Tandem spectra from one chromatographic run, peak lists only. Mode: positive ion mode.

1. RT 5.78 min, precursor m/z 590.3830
<mz_values>247.2077 291.2332 153.0553 366.1928 121.0647 292.2368 277.2158 248.2097 147.0816 348.1772 133.0861 163.1147 196.0602 447.2553 135.0809 154.0585 249.2162 170.0824</mz_values>
<intensity_values>100 93 58 21 19 18 16 14 14 10 7 7 6 6 6 5 5 5</intensity_values>

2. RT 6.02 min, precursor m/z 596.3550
<mz_values>494.2874 596.3555 495.2909 372.1772 496.2990</mz_values>
<intensity_values>100 66 32 5 5</intensity_values>

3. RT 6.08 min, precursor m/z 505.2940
<mz_values>333.2791 407.3125 334.2782 98.9831 277.2141 351.2880 179.1409 502.3972 278.2171 335.2883</mz_values>
<intensity_values>100 24 19 11 8 7 5 4 4 4</intensity_values>

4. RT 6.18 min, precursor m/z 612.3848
<mz_values>510.3130 612.3870 511.3168 610.3525 609.3529 273.1093 271.0957 301.2140 388.1987 443.2814 512.3338 302.2208 235.1436 403.0526</mz_values>
<intensity_values>100 71 42 26 24 24 23 18 11 10 8 8 4 4</intensity_values>

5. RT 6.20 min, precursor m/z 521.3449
<mz_values>521.3453 519.3093 479.3506 480.3553 341.2966 171.1073 322.2692 479.0219 230.1159 434.3065</mz_values>
<intensity_values>100 10 9 7 6 6 6 6 5 4</intensity_values>

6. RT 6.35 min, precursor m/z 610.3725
<mz_values>508.3037 610.3723 509.3074 510.3018 386.1940</mz_values>
<intensity_values>100 67 36 6 4</intensity_values>

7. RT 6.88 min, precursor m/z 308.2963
<mz_values>270.2811 266.2862 267.2938 96.0884 137.0552 253.2103 271.2818</mz_values>
<intensity_values>100 46 9 9 9 5 4</intensity_values>

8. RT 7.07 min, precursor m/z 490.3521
<mz_values>177.0567 145.0300 248.1273 266.1399 178.0578 146.0298</mz_values>
<intensity_values>100 41 22 7 6 4</intensity_values>

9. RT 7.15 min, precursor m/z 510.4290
<mz_values>510.4292 508.4132 194.1168 257.2472 206.1215 507.3290</mz_values>
<intensity_values>100 33 8 5 2 2</intensity_values>

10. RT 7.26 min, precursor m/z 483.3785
<mz_values>483.3795 481.3641 284.3037 115.0710 442.1330 327.2054 480.3529 107.0565 393.3311</mz_values>
<intensity_values>100 19 2 1 1 1 1 1 1</intensity_values>

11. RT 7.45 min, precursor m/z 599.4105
<mz_values>221.1522 145.1006 209.1321 247.1657 223.1484 197.1314 109.0998 135.0835 287.1992 119.0850 299.1967 300.2129 157.1025 211.1487 137.0965 105.0710 203.1469 219.1367</mz_values>
<intensity_values>100 75 47 46 46 45 42 41 38 38 38 38 35 34 33 30 29 28</intensity_values>

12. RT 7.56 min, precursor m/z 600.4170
<mz_values>299.2024 286.1925 221.1538 145.0992 119.0858 209.1349 197.1326 160.0917 171.1187 157.1021 105.0701 139.1133 287.1995 143.0881 185.1293 211.1473 159.1166 298.1942</mz_values>
<intensity_values>100 97 86 84 81 69 63 59 59 56 55 52 49 47 47 43 43 42</intensity_values>

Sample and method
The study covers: Solanum lycopersicum, Capsicum annuum, Solanum umbelliferum
Acquired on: micrOTOF-Q II
Study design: Untargeted LC-MS/MS metabolomics of dissected aerial tissues of nightshade plants (tomato, pepper, bluewitch nightshade) to map metabolite distribution across plant parts for 3D ion maps. Tissue types such as leaf, stem, flower and fruit are compared.
Run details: extract: ethyl acetate:methanol:water 2:2:1; material: fruit
Dataset: 3D Nightshades MTQ
Tags: Plant, Metabolomics, Untargeted Metabolomics, GNPS, Nightshade
